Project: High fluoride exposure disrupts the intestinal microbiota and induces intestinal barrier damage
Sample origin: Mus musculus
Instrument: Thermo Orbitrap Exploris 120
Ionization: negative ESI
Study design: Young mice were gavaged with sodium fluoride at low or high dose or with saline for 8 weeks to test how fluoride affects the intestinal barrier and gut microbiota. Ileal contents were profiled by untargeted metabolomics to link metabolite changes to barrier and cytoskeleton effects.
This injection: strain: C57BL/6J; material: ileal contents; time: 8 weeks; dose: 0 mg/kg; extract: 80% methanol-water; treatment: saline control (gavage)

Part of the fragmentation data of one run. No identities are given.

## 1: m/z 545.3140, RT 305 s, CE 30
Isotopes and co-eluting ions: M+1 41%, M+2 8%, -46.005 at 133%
80.9652 1
114.9342 1
254.0781 1
499.1809 1
499.3060 1
545.3145 100

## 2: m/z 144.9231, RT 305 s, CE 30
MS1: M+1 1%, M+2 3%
100.9334 100
101.9336 2

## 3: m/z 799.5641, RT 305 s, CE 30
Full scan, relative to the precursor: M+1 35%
389.2682 3
390.2717 3
391.2800 3
407.2789 100
408.2824 64
409.2854 26

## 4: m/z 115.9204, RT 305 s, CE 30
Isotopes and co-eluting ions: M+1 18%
99.9256 7
115.9205 100

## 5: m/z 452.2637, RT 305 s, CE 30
61.9882 5
406.2666 5
407.2787 100

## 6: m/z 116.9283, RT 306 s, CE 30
73.0295 1
99.9256 1
116.9282 100

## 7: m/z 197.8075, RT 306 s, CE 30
160.8418 25
162.8388 64
197.8076 100

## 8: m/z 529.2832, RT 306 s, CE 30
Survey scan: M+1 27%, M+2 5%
96.9599 1
529.2814 100

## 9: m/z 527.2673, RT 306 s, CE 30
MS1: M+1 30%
96.9600 1
116.9283 1
152.9953 1
483.2773 1
527.2664 100

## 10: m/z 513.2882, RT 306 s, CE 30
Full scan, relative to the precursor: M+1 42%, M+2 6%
57.0331 4
80.9651 1
96.9599 1
142.0508 3
177.1646 1
200.8583 2
203.0507 1
221.1544 1
245.0959 1
273.0913 1
513.2869 100

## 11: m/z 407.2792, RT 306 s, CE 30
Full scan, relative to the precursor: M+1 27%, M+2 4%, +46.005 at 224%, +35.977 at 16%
407.1366 1
407.2784 100
407.3914 1
407.4206 1

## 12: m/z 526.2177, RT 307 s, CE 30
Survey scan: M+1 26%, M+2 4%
78.9589 16
96.9601 4
116.9283 42
117.9285 14
152.9955 100
153.9989 17
154.9998 9
171.0061 4
437.2657 6
438.2693 32
439.2729 16
490.2020 12

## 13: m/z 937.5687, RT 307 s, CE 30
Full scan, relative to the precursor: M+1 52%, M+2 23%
471.2405 2
527.2684 3
528.2716 5
529.2821 100
530.2854 5

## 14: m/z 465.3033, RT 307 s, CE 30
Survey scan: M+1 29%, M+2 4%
96.9599 100
375.2894 18
419.2780 45

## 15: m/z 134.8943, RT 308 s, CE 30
134.8674 3
134.8943 100
134.9153 1
134.9216 1

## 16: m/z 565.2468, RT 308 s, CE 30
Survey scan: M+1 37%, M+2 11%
100.9334 100
116.9283 3
180.8900 2
485.2324 3
503.2458 22
565.2430 6

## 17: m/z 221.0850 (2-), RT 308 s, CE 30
96.9599 34
221.0848 100
345.2096 23
346.2130 5

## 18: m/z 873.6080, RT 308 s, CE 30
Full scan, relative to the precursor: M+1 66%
465.3193 100
466.3228 6

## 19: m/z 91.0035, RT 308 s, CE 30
44.9981 100

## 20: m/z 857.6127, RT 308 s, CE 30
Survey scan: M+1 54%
407.2791 5
447.3100 3
448.3135 4
449.3208 4
465.3199 100
466.3231 7

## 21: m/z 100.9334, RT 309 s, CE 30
99.9256 1
100.9334 100
101.0242 1

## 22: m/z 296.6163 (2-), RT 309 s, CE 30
96.9599 4
296.6161 100
496.2717 3
497.2785 1

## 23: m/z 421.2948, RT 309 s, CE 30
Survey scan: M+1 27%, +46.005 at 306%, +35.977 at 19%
80.9651 6
421.2943 100

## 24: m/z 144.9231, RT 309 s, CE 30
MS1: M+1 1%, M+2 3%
100.9334 100
101.9335 3

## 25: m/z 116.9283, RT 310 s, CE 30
99.9257 1
116.9283 100

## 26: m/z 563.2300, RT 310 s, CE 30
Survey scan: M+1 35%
98.9391 3
100.9334 100
116.9282 5
483.2204 5
501.2308 30
519.2407 16
527.2120 2
545.2336 5
563.2336 22

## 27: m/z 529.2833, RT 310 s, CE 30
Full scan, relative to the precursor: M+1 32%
96.9600 1
529.2816 100

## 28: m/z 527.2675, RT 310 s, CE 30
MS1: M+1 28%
96.9598 1
116.9282 1
152.9956 1
154.9993 1
483.2762 1
527.2665 100

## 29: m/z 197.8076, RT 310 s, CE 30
160.8418 24
162.8388 66
197.8076 100

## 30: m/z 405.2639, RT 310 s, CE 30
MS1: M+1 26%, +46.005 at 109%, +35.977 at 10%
361.2753 1
405.2630 100

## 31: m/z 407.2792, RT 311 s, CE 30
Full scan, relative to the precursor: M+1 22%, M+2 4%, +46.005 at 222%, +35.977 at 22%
407.1365 1
407.2783 100
407.3915 1
407.4200 1

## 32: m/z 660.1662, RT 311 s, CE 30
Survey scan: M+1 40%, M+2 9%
511.1577 10
526.1815 16
570.1710 100
571.1740 6
602.1604 2

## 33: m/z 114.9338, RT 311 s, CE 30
97.9314 2
99.9258 2
114.9339 100

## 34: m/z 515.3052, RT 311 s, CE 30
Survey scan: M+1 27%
57.2570 3
479.3363 2
515.3013 100

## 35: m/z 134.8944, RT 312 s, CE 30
134.8661 2
134.8944 100
134.9218 1

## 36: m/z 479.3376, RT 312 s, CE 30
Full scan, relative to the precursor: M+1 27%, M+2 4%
73.0294 29
80.9648 1
96.9600 10
283.2639 3
387.2910 1
405.2990 8
407.2794 1
411.3334 1
433.2980 1
449.3236 2
461.3249 1
479.3323 100

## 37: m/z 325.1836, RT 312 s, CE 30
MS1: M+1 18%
80.9652 1
96.9602 1
325.1835 100

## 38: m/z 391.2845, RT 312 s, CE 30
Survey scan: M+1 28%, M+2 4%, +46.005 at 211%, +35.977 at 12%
255.2326 1
391.2834 100

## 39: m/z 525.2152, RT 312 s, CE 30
78.9589 13
116.9283 6
152.9954 100
153.9990 6
171.0061 4
407.2793 2
437.2664 28
438.2696 18

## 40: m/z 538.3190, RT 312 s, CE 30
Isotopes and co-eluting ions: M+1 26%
78.9589 3
96.9603 1
116.9282 1
152.9956 19
164.0716 1
171.0059 1
309.2801 1
310.2839 1
403.2206 1
437.2659 3
447.2039 2
451.2827 7
492.1972 1
493.2021 2
538.3192 100

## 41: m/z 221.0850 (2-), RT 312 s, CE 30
96.9599 34
176.8587 1
221.0848 100
345.2095 23
346.2133 4

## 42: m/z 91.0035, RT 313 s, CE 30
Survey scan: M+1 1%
44.9981 100

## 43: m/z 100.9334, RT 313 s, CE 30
99.9257 1
100.9334 100

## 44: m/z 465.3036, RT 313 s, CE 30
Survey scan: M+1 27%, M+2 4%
96.9600 7
465.3035 100

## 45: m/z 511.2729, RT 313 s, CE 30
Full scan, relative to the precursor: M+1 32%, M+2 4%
56.0567 2
57.0331 48
80.9651 9
96.9601 21
98.9559 9
117.9489 2
152.9955 4
224.0695 10
225.0745 3
227.2012 100
228.2044 76
283.2646 3
308.2079 3
452.2768 16
453.2811 41
475.2105 3

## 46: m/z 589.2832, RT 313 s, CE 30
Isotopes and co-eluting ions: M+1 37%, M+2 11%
96.9600 1
200.8582 1
350.2363 1
453.2297 2
589.2815 100

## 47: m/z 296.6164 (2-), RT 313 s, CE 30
79.9573 1
96.9600 4
296.6161 100
496.2726 3
497.2749 1

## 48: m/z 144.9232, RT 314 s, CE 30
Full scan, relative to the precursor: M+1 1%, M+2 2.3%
100.9334 100
101.9335 3
144.9232 2

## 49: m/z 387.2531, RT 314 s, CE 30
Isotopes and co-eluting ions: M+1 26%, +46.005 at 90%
369.2427 2
387.2527 100

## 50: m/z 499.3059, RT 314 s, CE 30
79.9572 9
80.9651 6
96.9603 1
116.9285 1
152.9955 1
182.0580 1
311.2021 1
355.1898 2
385.2007 1
387.2162 14
388.2196 1
402.2054 1
404.2188 3
417.2269 4
419.2427 10
420.2467 1
499.3020 100

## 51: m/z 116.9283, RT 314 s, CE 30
99.9255 2
116.9282 100

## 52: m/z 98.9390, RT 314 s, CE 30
55.0188 1
71.0136 1
81.9362 1
98.9390 100

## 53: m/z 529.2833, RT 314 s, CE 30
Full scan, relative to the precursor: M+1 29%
96.9598 1
116.9283 1
529.2818 100

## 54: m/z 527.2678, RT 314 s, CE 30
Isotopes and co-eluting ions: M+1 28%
78.9858 1
96.9602 1
100.9334 1
116.9287 1
152.9957 3
153.9995 1
155.0003 1
439.2692 1
440.2773 1
483.2766 5
527.2668 100

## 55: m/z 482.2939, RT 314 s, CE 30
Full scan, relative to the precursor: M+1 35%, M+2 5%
96.9600 1
152.9960 1
162.8395 1
255.2326 9
482.2949 100

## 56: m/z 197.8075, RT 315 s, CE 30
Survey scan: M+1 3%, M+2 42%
160.8419 23
162.8388 62
197.8076 100

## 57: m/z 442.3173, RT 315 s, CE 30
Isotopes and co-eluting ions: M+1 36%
62.0911 2
151.0050 3
156.1360 2
160.8419 11
161.8423 3
162.8385 25
253.2164 19
254.2209 16
302.8331 3
363.1622 5
363.2199 100
364.2217 5
407.2781 30
407.3393 3

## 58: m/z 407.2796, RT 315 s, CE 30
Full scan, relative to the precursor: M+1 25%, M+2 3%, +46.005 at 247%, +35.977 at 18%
407.1353 1
407.2782 100
407.3914 1
407.4199 1

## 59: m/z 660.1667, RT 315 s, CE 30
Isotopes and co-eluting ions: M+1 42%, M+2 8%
511.1582 10
526.1816 15
570.1705 100
571.1741 5
602.1609 2

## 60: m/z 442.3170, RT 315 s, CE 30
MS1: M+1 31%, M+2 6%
98.0876 3
110.0720 3
124.0075 3
154.0621 5
160.8418 62
245.2872 3
253.2170 100
300.8554 3
363.2198 54
407.1196 6
407.2817 7
